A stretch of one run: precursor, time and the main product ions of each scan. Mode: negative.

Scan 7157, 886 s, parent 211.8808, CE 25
strong (>30%): 126.903
medium (5-30%): 211.881

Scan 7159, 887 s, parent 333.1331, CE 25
strong (>30%): 265.146
medium (5-30%): 112.984 196.883
weak (<5%): 79.889 80.011 110.922 126.904 152.893 168.025 174.953 178.904 180.908 220.880 264.872

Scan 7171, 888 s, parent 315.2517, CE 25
strong (>30%): 315.252
medium (5-30%): 112.984 246.943
weak (<5%): 178.896 178.956 246.882 287.221 297.241

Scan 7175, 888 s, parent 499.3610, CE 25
strong (>30%): 125.095 187.095 243.122 255.231 261.132 499.362
medium (5-30%): 126.903 158.977 173.098 174.954 226.964 250.894 294.885 358.023

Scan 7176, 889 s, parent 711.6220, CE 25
strong (>30%): 110.917 112.984 168.021 278.295

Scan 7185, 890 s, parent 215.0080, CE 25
strong (>30%): 215.008
weak (<5%): 214.958

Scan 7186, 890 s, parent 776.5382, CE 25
strong (>30%): 126.903

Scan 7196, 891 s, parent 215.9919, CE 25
strong (>30%): 215.991
weak (<5%): 144.007

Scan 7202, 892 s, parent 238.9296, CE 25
strong (>30%): 102.955
medium (5-30%): 112.984 126.903 195.136
weak (<5%): 151.111 168.014 170.881 171.011 177.089 195.101 223.025

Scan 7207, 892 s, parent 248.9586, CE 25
strong (>30%): 112.984
medium (5-30%): 180.911
weak (<5%): 136.908 180.971

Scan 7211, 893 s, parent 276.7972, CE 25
strong (>30%): 126.903 276.797
weak (<5%): 174.954

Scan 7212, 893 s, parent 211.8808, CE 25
strong (>30%): 126.903
medium (5-30%): 211.881

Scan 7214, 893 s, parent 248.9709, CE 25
strong (>30%): 112.984 248.971
medium (5-30%): 180.911
weak (<5%): 136.908 226.770

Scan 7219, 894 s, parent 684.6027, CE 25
strong (>30%): 112.984 227.181 301.539 447.254

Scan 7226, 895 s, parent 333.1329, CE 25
strong (>30%): 265.146
medium (5-30%): 112.984 196.883
weak (<5%): 134.958 174.955 196.939 220.880 264.871 265.179

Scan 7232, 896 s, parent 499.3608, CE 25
strong (>30%): 125.095 187.095 243.122 255.231 261.132 499.361
medium (5-30%): 97.064 126.903 158.977 226.965 294.885 304.912 372.351 463.142

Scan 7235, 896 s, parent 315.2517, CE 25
strong (>30%): 315.251
medium (5-30%): 112.984
weak (<5%): 126.903 178.896 178.956 246.884 246.943 287.220 297.239

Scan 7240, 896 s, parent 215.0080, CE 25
strong (>30%): 215.008
weak (<5%): 214.959 214.969 215.046 215.057

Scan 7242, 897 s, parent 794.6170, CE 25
strong (>30%): 779.594 794.618
medium (5-30%): 764.569
weak (<5%): 75.012 112.984 126.903 159.886 219.064 779.431

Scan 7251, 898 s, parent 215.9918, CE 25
strong (>30%): 215.991
weak (<5%): 144.007 157.861

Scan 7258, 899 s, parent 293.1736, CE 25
strong (>30%): 126.903 221.153 236.104 293.175
medium (5-30%): 89.023 114.951 156.893 157.011 193.104 193.158 220.145

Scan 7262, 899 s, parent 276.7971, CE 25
strong (>30%): 126.903 276.797

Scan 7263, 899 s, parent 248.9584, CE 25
strong (>30%): 112.984
medium (5-30%): 180.911
weak (<5%): 136.908

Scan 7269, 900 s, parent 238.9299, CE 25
strong (>30%): 102.955
medium (5-30%): 112.984 126.903 195.136
weak (<5%): 96.958 151.111 170.882 171.011 177.128 195.101 227.837

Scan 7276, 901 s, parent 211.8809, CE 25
strong (>30%): 126.903
medium (5-30%): 211.881

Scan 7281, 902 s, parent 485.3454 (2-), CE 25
strong (>30%): 111.080 173.081 229.106 247.117 255.230 485.347
medium (5-30%): 117.654 143.840 285.241 326.864 431.607 635.202 825.100 971.186

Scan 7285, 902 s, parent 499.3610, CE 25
strong (>30%): 125.095 187.096 243.122 255.231 261.132 499.362
medium (5-30%): 97.064 126.903 158.976 174.954 226.807 226.964 294.885 340.079

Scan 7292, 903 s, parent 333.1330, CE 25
strong (>30%): 265.146
medium (5-30%): 112.984 196.884
weak (<5%): 79.022 126.904 131.838 174.954 220.880 265.113 265.179

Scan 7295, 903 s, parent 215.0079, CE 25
strong (>30%): 215.008
weak (<5%): 214.959 214.969 215.047 215.057 215.125

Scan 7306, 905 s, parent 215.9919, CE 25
strong (>30%): 215.992
weak (<5%): 144.007

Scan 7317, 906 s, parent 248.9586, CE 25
strong (>30%): 112.984
medium (5-30%): 180.911
weak (<5%): 136.908

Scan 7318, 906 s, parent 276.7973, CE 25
strong (>30%): 126.903 276.797
weak (<5%): 209.077

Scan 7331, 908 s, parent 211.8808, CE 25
strong (>30%): 126.903
medium (5-30%): 211.881

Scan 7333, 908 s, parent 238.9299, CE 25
strong (>30%): 102.955
medium (5-30%): 112.984 126.903 195.137 223.026
weak (<5%): 126.879 169.165 171.010

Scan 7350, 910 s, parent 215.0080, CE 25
strong (>30%): 215.008
weak (<5%): 215.047 215.057

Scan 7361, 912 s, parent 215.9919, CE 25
strong (>30%): 215.991
weak (<5%): 125.872 144.007 157.861

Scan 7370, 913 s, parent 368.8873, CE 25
strong (>30%): 164.926 174.954
medium (5-30%): 101.016 187.939 188.942 232.911 232.933 268.870 283.323

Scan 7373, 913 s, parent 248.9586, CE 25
strong (>30%): 112.984
medium (5-30%): 180.911
weak (<5%): 136.908

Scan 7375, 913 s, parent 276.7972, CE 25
strong (>30%): 126.903 276.797
weak (<5%): 174.954 228.272

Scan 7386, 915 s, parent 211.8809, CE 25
strong (>30%): 126.903
medium (5-30%): 211.881

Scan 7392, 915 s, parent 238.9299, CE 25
strong (>30%): 102.955
medium (5-30%): 112.984 126.903 195.137
weak (<5%): 96.958 135.080 144.883 171.010 195.101 204.992 206.170 223.028

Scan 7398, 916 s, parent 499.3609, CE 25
strong (>30%): 125.095 187.096 243.122 255.231 261.132 499.363
medium (5-30%): 97.064 158.977 174.954 179.969 216.064 226.967 227.749 294.884

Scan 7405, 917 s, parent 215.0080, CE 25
strong (>30%): 215.008
weak (<5%): 214.959 215.046 215.057

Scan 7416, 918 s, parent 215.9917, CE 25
strong (>30%): 215.991
weak (<5%): 144.007 157.861

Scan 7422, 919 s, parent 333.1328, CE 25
strong (>30%): 265.146
medium (5-30%): 112.984 196.883
weak (<5%): 210.065 220.881 264.871 265.113 265.179 279.065

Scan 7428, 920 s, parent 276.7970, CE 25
strong (>30%): 126.903 276.797
weak (<5%): 174.954

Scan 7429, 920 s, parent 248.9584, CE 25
strong (>30%): 112.984
medium (5-30%): 180.911
weak (<5%): 136.908 180.970

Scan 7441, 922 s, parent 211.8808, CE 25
strong (>30%): 126.903
medium (5-30%): 211.881

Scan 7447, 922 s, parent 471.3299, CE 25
strong (>30%): 97.064 113.022 215.090 233.101 255.231 471.328
medium (5-30%): 79.044 126.903 145.019 159.064 164.061 198.920

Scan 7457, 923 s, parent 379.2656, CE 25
strong (>30%): 174.954
medium (5-30%): 242.941
weak (<5%): 144.878 146.959 158.977 163.017 191.941 311.170

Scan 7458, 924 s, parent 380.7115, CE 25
strong (>30%): 126.903 380.712
medium (5-30%): 96.127 120.001 180.185 189.869

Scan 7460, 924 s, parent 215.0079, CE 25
strong (>30%): 215.008
weak (<5%): 214.958

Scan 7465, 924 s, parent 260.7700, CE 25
strong (>30%): 126.903 187.096 260.770
medium (5-30%): 125.095
weak (<5%): 102.893 104.888 197.189 214.924

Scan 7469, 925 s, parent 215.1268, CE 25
strong (>30%): 215.008
weak (<5%): 215.047 215.057 215.125

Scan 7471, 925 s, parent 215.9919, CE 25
strong (>30%): 215.991
weak (<5%): 125.871 144.007 157.861

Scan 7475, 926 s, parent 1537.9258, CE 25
strong (>30%): 279.231 853.433
medium (5-30%): 152.994 415.223 1469.953 1470.928
weak (<5%): 227.683 227.705 280.235 569.967 591.207 1153.234 1162.696 1207.695

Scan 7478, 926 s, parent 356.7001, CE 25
strong (>30%): 126.903 356.700
medium (5-30%): 78.669 126.209 126.531 148.455 228.595 310.903 314.623

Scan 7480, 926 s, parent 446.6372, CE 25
strong (>30%): 126.904 174.954 242.941
medium (5-30%): 217.864

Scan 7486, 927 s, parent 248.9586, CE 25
strong (>30%): 112.984
medium (5-30%): 180.912
weak (<5%): 136.908

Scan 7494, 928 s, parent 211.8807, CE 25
strong (>30%): 126.903
medium (5-30%): 211.881

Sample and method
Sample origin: Mus musculus
MS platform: Thermo Q Exactive Plus Orbitrap
Preparation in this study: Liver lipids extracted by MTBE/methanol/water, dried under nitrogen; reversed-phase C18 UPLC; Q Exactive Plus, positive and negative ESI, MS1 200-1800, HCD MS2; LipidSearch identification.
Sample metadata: material: liver; method: negative mode, reversed phase C18; genotype: wild type; time: 16 weeks; treatment: high-fat diet
Data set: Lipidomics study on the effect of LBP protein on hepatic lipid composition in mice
